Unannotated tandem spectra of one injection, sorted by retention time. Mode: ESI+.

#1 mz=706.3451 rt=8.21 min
mz:306.224 int:100
mz:84.082 int:34
mz:136.042 int:26
mz:154.161 int:12
mz:220.101 int:8
mz:218.122 int:8
mz:171.188 int:6
mz:570.336 int:6
mz:306.180 int:5
mz:570.422 int:5
mz:571.325 int:4
mz:162.058 int:4

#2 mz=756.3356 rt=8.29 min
mz:314.129 int:100
mz:342.124 int:68
mz:415.220 int:11
mz:284.161 int:11
mz:171.076 int:9
mz:625.272 int:6
mz:512.194 int:5

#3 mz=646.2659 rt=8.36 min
mz:311.176 int:100
mz:356.270 int:41
mz:394.249 int:36
mz:646.266 int:20
mz:510.344 int:17
mz:285.196 int:12
mz:84.080 int:11
mz:282.103 int:11
mz:369.142 int:10
mz:281.099 int:9
mz:283.106 int:8
mz:195.062 int:7
mz:382.250 int:7
mz:196.066 int:6
mz:368.141 int:6
mz:386.152 int:6
mz:388.157 int:5
mz:127.086 int:5

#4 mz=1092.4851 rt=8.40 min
mz:513.182 int:100
mz:514.188 int:74
mz:574.209 int:43
mz:318.206 int:42
mz:573.206 int:29
mz:460.269 int:25
mz:469.190 int:25
mz:633.222 int:22
mz:425.165 int:20
mz:426.173 int:18
mz:372.127 int:14
mz:459.261 int:13
mz:495.172 int:12
mz:371.118 int:11
mz:208.133 int:10
mz:486.194 int:9
mz:451.180 int:8
mz:432.148 int:8

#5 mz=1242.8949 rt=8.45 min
mz:355.263 int:100
mz:356.266 int:85
mz:373.274 int:68
mz:374.277 int:60
mz:357.269 int:23
mz:426.322 int:21
mz:427.325 int:20
mz:375.280 int:15
mz:819.588 int:14
mz:818.585 int:13
mz:428.329 int:6
mz:337.252 int:5
mz:817.581 int:4
mz:801.579 int:4
mz:800.574 int:4
mz:338.256 int:4

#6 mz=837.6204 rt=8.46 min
mz:356.266 int:100
mz:357.269 int:75
mz:374.277 int:58
mz:355.263 int:54
mz:375.280 int:46
mz:373.274 int:28
mz:358.272 int:27
mz:376.284 int:17
mz:427.325 int:11
mz:428.328 int:11
mz:426.322 int:6
mz:338.256 int:5
mz:429.330 int:5

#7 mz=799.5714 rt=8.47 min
mz:356.266 int:100
mz:355.263 int:67
mz:357.269 int:53
mz:374.277 int:34
mz:373.274 int:22
mz:375.280 int:18
mz:338.256 int:5

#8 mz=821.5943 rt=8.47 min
mz:356.270 int:100
mz:357.273 int:95
mz:358.276 int:53
mz:355.267 int:42
mz:375.285 int:37
mz:374.282 int:34
mz:376.288 int:22
mz:359.279 int:14
mz:373.278 int:14
mz:377.291 int:6
mz:338.260 int:6
mz:339.263 int:5

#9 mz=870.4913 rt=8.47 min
mz:426.186 int:100
mz:444.196 int:75
mz:462.207 int:55
mz:408.176 int:48
mz:852.484 int:28
mz:870.496 int:18
mz:424.170 int:14
mz:834.473 int:12
mz:406.161 int:9
mz:390.164 int:9
mz:382.159 int:5
mz:380.180 int:5
mz:411.163 int:4

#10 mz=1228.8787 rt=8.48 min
mz:356.268 int:100
mz:355.264 int:82
mz:374.279 int:64
mz:373.276 int:53
mz:357.271 int:46
mz:375.282 int:30
mz:358.273 int:10
mz:338.257 int:6
mz:337.254 int:5
mz:376.286 int:5
mz:819.595 int:5
mz:820.600 int:4

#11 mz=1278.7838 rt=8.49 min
mz:870.494 int:100
mz:426.186 int:74
mz:852.483 int:64
mz:444.196 int:62
mz:462.206 int:43
mz:408.176 int:30
mz:834.472 int:21
mz:424.171 int:9
mz:816.461 int:7
mz:406.160 int:5
mz:390.165 int:4

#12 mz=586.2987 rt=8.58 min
mz:586.305 int:100
mz:428.210 int:90
mz:498.251 int:76
mz:340.192 int:18
mz:98.061 int:10
mz:476.270 int:10
mz:137.047 int:9
mz:454.262 int:8
mz:270.149 int:6
mz:208.135 int:5
mz:436.250 int:4
mz:392.224 int:4
mz:410.236 int:4

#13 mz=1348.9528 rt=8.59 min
mz:414.301 int:100
mz:432.311 int:39
mz:339.268 int:13
mz:450.322 int:9
mz:321.258 int:6

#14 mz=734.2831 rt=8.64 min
mz:427.174 int:100
mz:444.201 int:64
mz:399.106 int:58
mz:453.153 int:52
mz:598.278 int:32
mz:470.180 int:23
mz:84.082 int:21
mz:189.090 int:18
mz:259.149 int:15
mz:86.098 int:12
mz:128.073 int:11
mz:127.089 int:8
mz:188.073 int:8
mz:242.122 int:8
mz:482.178 int:8
mz:132.068 int:7
mz:645.210 int:6
mz:287.182 int:6

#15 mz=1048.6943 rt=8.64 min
mz:414.305 int:100
mz:369.319 int:58
mz:432.317 int:43
mz:387.331 int:35
mz:339.272 int:22
mz:321.259 int:9
mz:450.323 int:8
mz:483.210 int:8
mz:215.182 int:7
mz:560.360 int:6
mz:371.324 int:6
mz:135.117 int:5
mz:351.306 int:5
mz:253.197 int:5
mz:217.078 int:5
mz:158.082 int:4

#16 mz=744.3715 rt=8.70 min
mz:184.115 int:100
mz:603.546 int:15
mz:186.131 int:13
mz:130.067 int:11
mz:224.111 int:11
mz:298.161 int:9
mz:481.269 int:8
mz:254.097 int:8
mz:226.163 int:6
mz:184.095 int:6
mz:453.274 int:6
mz:270.165 int:6
mz:159.094 int:5
mz:452.165 int:5
mz:267.191 int:5
mz:196.115 int:4
mz:538.291 int:4
mz:198.131 int:4

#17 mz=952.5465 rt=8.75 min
mz:485.228 int:100
mz:467.217 int:48
mz:503.242 int:39
mz:952.558 int:39
mz:934.546 int:18
mz:410.195 int:15
mz:457.232 int:13
mz:414.306 int:13
mz:439.222 int:11
mz:465.201 int:11
mz:916.536 int:9
mz:442.208 int:9
mz:486.235 int:8
mz:483.213 int:8
mz:504.246 int:6
mz:468.224 int:5
mz:449.205 int:5
mz:421.212 int:5

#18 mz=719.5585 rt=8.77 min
mz:414.309 int:100
mz:339.275 int:18
mz:270.248 int:15
mz:224.242 int:13
mz:432.320 int:10
mz:321.264 int:9
mz:215.183 int:5

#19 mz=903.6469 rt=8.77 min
mz:415.305 int:100
mz:416.308 int:75
mz:414.301 int:65
mz:417.310 int:45
mz:340.272 int:18
mz:433.315 int:16
mz:418.313 int:13
mz:434.318 int:12
mz:339.269 int:11
mz:432.312 int:11
mz:341.275 int:11
mz:451.326 int:9
mz:322.262 int:9
mz:435.320 int:8
mz:450.322 int:7
mz:321.258 int:6
mz:452.328 int:6
mz:342.278 int:6

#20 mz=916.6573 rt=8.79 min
mz:415.309 int:100
mz:414.306 int:72
mz:416.312 int:53
mz:433.320 int:21
mz:340.275 int:15
mz:451.330 int:15
mz:432.316 int:14
mz:339.272 int:13
mz:434.323 int:11
mz:450.326 int:10
mz:452.333 int:8
mz:322.264 int:7
mz:321.261 int:6
mz:488.273 int:6
mz:341.279 int:5

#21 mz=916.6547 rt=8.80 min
mz:414.301 int:100
mz:415.304 int:95
mz:432.311 int:19
mz:433.315 int:17
mz:339.268 int:15
mz:450.322 int:14
mz:451.325 int:14
mz:340.272 int:12
mz:321.258 int:7
mz:322.261 int:5

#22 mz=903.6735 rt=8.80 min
mz:414.301 int:100
mz:415.304 int:95
mz:432.311 int:19
mz:339.268 int:15
mz:433.315 int:15
mz:340.271 int:13
mz:450.321 int:11
mz:451.324 int:10
mz:321.258 int:8
mz:322.261 int:6
mz:215.180 int:5
mz:416.308 int:5

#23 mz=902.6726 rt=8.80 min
mz:414.301 int:100
mz:432.311 int:17
mz:339.268 int:15
mz:450.321 int:10
mz:415.304 int:9
mz:321.258 int:8
mz:416.307 int:8

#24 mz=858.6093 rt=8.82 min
mz:414.301 int:100
mz:432.311 int:21
mz:339.269 int:13
mz:321.257 int:8
mz:450.322 int:8
mz:544.361 int:8
mz:414.237 int:5

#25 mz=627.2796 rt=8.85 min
mz:491.262 int:100
mz:627.282 int:16
mz:84.080 int:12
mz:232.097 int:7
mz:473.254 int:7
mz:398.314 int:6
mz:137.023 int:5
mz:482.251 int:4
mz:412.211 int:4
mz:152.143 int:4

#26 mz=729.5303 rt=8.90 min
mz:329.254 int:100
mz:255.215 int:50
mz:347.264 int:30
mz:311.242 int:17
mz:84.082 int:10
mz:413.316 int:10
mz:465.223 int:7
mz:253.198 int:7
mz:464.225 int:5
mz:413.258 int:4
mz:107.087 int:4

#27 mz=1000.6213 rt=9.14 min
mz:466.298 int:100
mz:463.288 int:56
mz:481.298 int:22
mz:126.022 int:14
mz:341.283 int:13
mz:383.332 int:12
mz:401.342 int:11
mz:323.273 int:10
mz:365.320 int:8

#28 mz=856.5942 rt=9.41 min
mz:412.290 int:100
mz:337.256 int:39
mz:430.300 int:37
mz:355.266 int:20
mz:319.246 int:16
mz:213.166 int:11
mz:325.328 int:10
mz:373.278 int:10
mz:149.024 int:9
mz:209.133 int:9
mz:343.332 int:8
mz:296.296 int:7
mz:343.147 int:7
mz:448.314 int:7
mz:227.146 int:6
mz:158.082 int:6
mz:393.174 int:4
mz:357.286 int:4

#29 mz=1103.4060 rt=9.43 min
mz:1103.409 int:100
mz:1004.341 int:14
mz:563.200 int:10
mz:986.337 int:10
mz:357.278 int:9
mz:875.293 int:6
mz:555.696 int:5
mz:809.684 int:4
mz:283.077 int:4
mz:258.124 int:4
mz:128.024 int:3

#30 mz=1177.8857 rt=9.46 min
mz:357.280 int:100
mz:582.308 int:25
mz:618.309 int:13
mz:173.129 int:9
mz:340.187 int:8
mz:472.282 int:7
mz:357.325 int:7
mz:339.268 int:7
mz:482.254 int:7
mz:201.124 int:6
mz:589.451 int:6
mz:440.243 int:6
mz:358.193 int:5
mz:185.230 int:5
mz:138.130 int:5
mz:135.117 int:4

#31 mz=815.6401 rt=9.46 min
mz:369.315 int:100
mz:387.326 int:46
mz:351.304 int:20
mz:253.195 int:11
mz:357.279 int:10
mz:241.195 int:6
mz:215.179 int:4
mz:255.210 int:4

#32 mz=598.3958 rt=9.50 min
mz:369.315 int:100
mz:351.305 int:19
mz:113.096 int:12
mz:175.149 int:7
mz:141.018 int:7
mz:89.059 int:6
mz:149.132 int:5
mz:201.164 int:5
mz:189.164 int:5
mz:135.116 int:5
mz:95.085 int:4

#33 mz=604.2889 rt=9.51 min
mz:484.230 int:100
mz:424.210 int:96
mz:604.289 int:51
mz:354.166 int:24
mz:428.321 int:17
mz:402.227 int:8
mz:414.299 int:7
mz:544.264 int:7
mz:328.152 int:6
mz:305.175 int:5
mz:474.223 int:4
mz:484.150 int:4
mz:282.221 int:4
mz:526.308 int:4

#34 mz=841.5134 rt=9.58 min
mz:429.197 int:100
mz:841.516 int:81
mz:413.202 int:73
mz:431.212 int:62
mz:411.190 int:45
mz:412.204 int:30
mz:373.169 int:25
mz:449.222 int:17
mz:430.215 int:15
mz:823.505 int:12
mz:447.208 int:11
mz:409.174 int:10
mz:395.296 int:9
mz:839.499 int:8
mz:805.495 int:8
mz:339.163 int:7
mz:413.307 int:5
mz:337.147 int:5

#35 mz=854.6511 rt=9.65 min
mz:416.302 int:100
mz:144.065 int:55
mz:398.291 int:26
mz:350.268 int:25
mz:338.268 int:20
mz:320.258 int:18
mz:126.054 int:15
mz:434.311 int:11
mz:380.280 int:8
mz:96.044 int:8
mz:367.299 int:6

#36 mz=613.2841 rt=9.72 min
mz:613.290 int:100
mz:337.166 int:88
mz:423.204 int:58
mz:281.103 int:50
mz:385.152 int:42
mz:299.114 int:41
mz:251.128 int:38
mz:195.065 int:31
mz:509.241 int:30
mz:213.075 int:24
mz:471.190 int:17
mz:367.142 int:12
mz:477.251 int:9
mz:121.065 int:7
mz:84.081 int:4
mz:137.024 int:4
mz:404.858 int:4
mz:185.773 int:4

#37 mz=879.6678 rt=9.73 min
mz:443.315 int:100
mz:459.346 int:31
mz:457.332 int:26
mz:459.285 int:4
mz:458.335 int:4

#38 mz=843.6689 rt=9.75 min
mz:367.304 int:100
mz:385.315 int:57
mz:349.293 int:38
mz:369.319 int:32
mz:351.307 int:25
mz:387.329 int:11
mz:241.197 int:10
mz:113.097 int:9
mz:253.197 int:8
mz:365.325 int:8
mz:771.903 int:8
mz:187.150 int:7
mz:295.246 int:7
mz:460.851 int:6
mz:109.101 int:5
mz:95.086 int:4

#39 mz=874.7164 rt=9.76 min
mz:365.320 int:100
mz:366.324 int:89
mz:383.331 int:61
mz:384.335 int:53
mz:367.299 int:13
mz:385.310 int:12
mz:401.342 int:7
mz:402.346 int:6
mz:255.210 int:5
mz:253.195 int:5
mz:349.289 int:5
mz:227.180 int:4

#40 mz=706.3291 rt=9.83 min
mz:155.073 int:100
mz:345.160 int:22
mz:241.112 int:18
mz:565.521 int:17
mz:259.122 int:14
mz:87.045 int:12
mz:89.061 int:10
mz:431.198 int:8
mz:173.083 int:8
mz:327.146 int:5
mz:109.102 int:5
mz:570.349 int:4
mz:706.336 int:4
mz:171.139 int:4
mz:95.086 int:4

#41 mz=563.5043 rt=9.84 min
mz:563.511 int:100
mz:95.087 int:95
mz:81.071 int:72
mz:83.086 int:51
mz:109.102 int:46
mz:97.102 int:30
mz:121.103 int:22
mz:135.119 int:20
mz:123.118 int:18
mz:251.241 int:17
mz:85.102 int:16
mz:149.134 int:15
mz:233.230 int:13
mz:111.118 int:11
mz:79.055 int:11
mz:137.134 int:10
mz:239.239 int:9
mz:93.071 int:9

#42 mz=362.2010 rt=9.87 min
mz:194.050 int:100
mz:182.050 int:95
mz:306.140 int:23
mz:250.113 int:21
mz:218.119 int:16
mz:294.140 int:11
mz:69.070 int:9
mz:362.200 int:7

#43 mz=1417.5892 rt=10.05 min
mz:1417.588 int:100
mz:281.100 int:29
mz:367.137 int:27
mz:453.174 int:22
mz:539.211 int:16
mz:625.248 int:14
mz:711.285 int:11
mz:195.063 int:11
mz:797.322 int:9
mz:883.357 int:8
mz:969.394 int:6
mz:987.402 int:5
mz:1227.504 int:4
mz:815.329 int:4
mz:1055.431 int:4
mz:901.367 int:4
mz:729.295 int:4
mz:1141.463 int:4

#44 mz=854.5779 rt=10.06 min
mz:412.285 int:100
mz:337.252 int:36
mz:319.242 int:15
mz:227.143 int:7
mz:209.132 int:6
mz:818.557 int:6
mz:158.081 int:5

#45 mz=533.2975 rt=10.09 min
mz:419.233 int:100
mz:397.250 int:32
mz:447.229 int:13
mz:459.166 int:13
mz:357.155 int:12
mz:341.188 int:11
mz:399.204 int:11
mz:490.231 int:8
mz:419.293 int:7
mz:372.228 int:7
mz:407.230 int:7
mz:261.101 int:6
mz:405.221 int:6
mz:324.205 int:6
mz:320.259 int:6
mz:81.070 int:6
mz:425.248 int:6
mz:373.155 int:6

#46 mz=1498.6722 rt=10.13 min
mz:155.071 int:100
mz:345.157 int:23
mz:241.110 int:21
mz:431.195 int:20
mz:259.121 int:14
mz:517.233 int:12
mz:327.147 int:6
mz:173.082 int:6
mz:591.682 int:5
mz:740.014 int:5
mz:170.151 int:5
mz:282.808 int:5

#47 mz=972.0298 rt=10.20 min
mz:972.030 int:100
mz:330.166 int:35
mz:312.156 int:28
mz:199.071 int:23
mz:963.024 int:21
mz:173.128 int:20
mz:443.252 int:14
mz:302.172 int:12
mz:962.522 int:12
mz:201.123 int:11
mz:266.150 int:10
mz:284.161 int:9
mz:331.169 int:9
mz:963.525 int:8
mz:181.060 int:7
mz:906.483 int:7
mz:199.180 int:6
mz:444.253 int:6

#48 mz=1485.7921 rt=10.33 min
mz:805.372 int:100
mz:525.230 int:34
mz:624.299 int:21
mz:428.179 int:10
mz:1287.685 int:9
mz:339.166 int:8
mz:596.303 int:8
mz:708.319 int:6
mz:906.416 int:5
mz:787.359 int:5
mz:392.194 int:5
mz:252.134 int:5
mz:410.206 int:4
mz:642.310 int:4
mz:242.113 int:4

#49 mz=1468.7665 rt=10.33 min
mz:805.372 int:100
mz:525.230 int:36
mz:624.299 int:18
mz:428.178 int:14
mz:596.303 int:9
mz:1287.691 int:9
mz:339.167 int:9
mz:708.320 int:8
mz:392.194 int:7
mz:787.364 int:7
mz:906.416 int:7
mz:252.134 int:6
mz:242.113 int:5
mz:642.312 int:5

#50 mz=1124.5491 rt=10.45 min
mz:155.070 int:100
mz:345.156 int:22
mz:241.108 int:19
mz:259.117 int:16
mz:327.144 int:10
mz:173.081 int:9
mz:517.232 int:6
mz:431.191 int:6
mz:315.182 int:5
mz:1047.626 int:5
mz:449.919 int:5

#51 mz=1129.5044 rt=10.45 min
mz:1129.511 int:100
mz:367.138 int:18
mz:281.101 int:18
mz:453.174 int:15
mz:539.209 int:11
mz:337.162 int:9
mz:595.271 int:8
mz:509.239 int:7
mz:767.346 int:7
mz:423.199 int:7
mz:195.063 int:6
mz:401.148 int:5
mz:557.225 int:5
mz:899.450 int:5
mz:223.980 int:5
mz:263.919 int:4
mz:437.861 int:4
mz:196.029 int:4

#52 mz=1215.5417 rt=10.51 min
mz:1215.533 int:100
mz:281.100 int:21
mz:367.136 int:20
mz:453.174 int:15
mz:195.063 int:11
mz:681.306 int:7
mz:509.237 int:7
mz:595.271 int:6
mz:643.258 int:6
mz:299.109 int:6
mz:815.328 int:5
mz:625.244 int:5
mz:557.228 int:5
mz:539.207 int:5
mz:939.419 int:5
mz:729.294 int:5
mz:471.182 int:5
mz:853.374 int:5

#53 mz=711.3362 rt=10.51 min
mz:162.080 int:100
mz:89.061 int:54
mz:163.082 int:53
mz:180.090 int:50
mz:655.282 int:44
mz:693.548 int:44
mz:126.057 int:36
mz:95.087 int:33
mz:121.067 int:25
mz:597.448 int:25
mz:163.114 int:25
mz:133.089 int:25
mz:84.082 int:24
mz:632.163 int:23
mz:93.071 int:23

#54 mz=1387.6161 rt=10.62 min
mz:1387.613 int:100
mz:281.101 int:20
mz:367.136 int:18
mz:453.174 int:14
mz:539.212 int:8
mz:195.063 int:8
mz:681.310 int:6
mz:711.284 int:6
mz:729.299 int:6
mz:625.246 int:6
mz:853.370 int:6
mz:1111.500 int:5
mz:1073.434 int:4
mz:767.356 int:4
mz:436.356 int:4
mz:1197.538 int:4
mz:663.857 int:4
mz:779.306 int:3

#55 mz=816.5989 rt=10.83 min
mz:355.263 int:100
mz:727.528 int:12
mz:373.275 int:10
mz:745.538 int:7
mz:353.247 int:6
mz:337.252 int:6
mz:709.520 int:5
mz:763.548 int:4

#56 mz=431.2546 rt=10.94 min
mz:201.139 int:100
mz:245.130 int:75
mz:319.131 int:54
mz:431.258 int:44
mz:375.194 int:36
mz:301.120 int:31
mz:301.193 int:21
mz:227.118 int:17
mz:175.087 int:11
mz:249.087 int:9
mz:160.100 int:8
mz:320.247 int:7
mz:273.125 int:6
mz:338.252 int:6
mz:357.184 int:5
mz:76.039 int:5
mz:413.289 int:4
mz:427.926 int:4

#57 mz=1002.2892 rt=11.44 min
mz:357.068 int:100
mz:355.070 int:83
mz:356.071 int:70
mz:361.026 int:54
mz:285.010 int:52
mz:299.062 int:49
mz:287.008 int:39
mz:301.060 int:37
mz:431.088 int:36
mz:358.068 int:36
mz:359.028 int:35
mz:360.029 int:34
mz:149.044 int:31
mz:300.063 int:30
mz:373.100 int:30
mz:286.010 int:29
mz:371.102 int:24
mz:430.091 int:23

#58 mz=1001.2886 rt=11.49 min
mz:355.069 int:100
mz:356.070 int:84
mz:357.068 int:71
mz:285.010 int:56
mz:299.062 int:54
mz:359.028 int:53
mz:360.028 int:41
mz:361.026 int:37
mz:300.062 int:33
mz:149.044 int:32
mz:286.010 int:30
mz:358.068 int:30
mz:431.087 int:27
mz:281.051 int:27
mz:371.101 int:26
mz:430.090 int:26
mz:429.089 int:24
mz:301.060 int:24

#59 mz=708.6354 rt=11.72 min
mz:89.061 int:100
mz:495.275 int:83
mz:327.208 int:70
mz:133.088 int:64
mz:551.339 int:53
mz:607.404 int:42
mz:439.212 int:35
mz:663.466 int:29
mz:177.115 int:15
mz:708.643 int:14
mz:383.149 int:10
mz:401.213 int:9
mz:283.181 int:7
mz:239.154 int:6
mz:387.198 int:6
mz:87.045 int:5

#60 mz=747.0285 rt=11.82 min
mz:89.061 int:100
mz:133.088 int:61
mz:87.045 int:15
mz:177.115 int:15
mz:547.343 int:14
mz:221.142 int:5

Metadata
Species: Burkholderia
MS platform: Orbitrap ID-X
Preparation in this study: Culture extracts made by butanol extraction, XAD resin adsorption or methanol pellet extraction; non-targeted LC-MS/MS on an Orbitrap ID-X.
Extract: butanol
Method: Orbitrap ID-X LC-MS/MS
Medium: 2S4G
Study: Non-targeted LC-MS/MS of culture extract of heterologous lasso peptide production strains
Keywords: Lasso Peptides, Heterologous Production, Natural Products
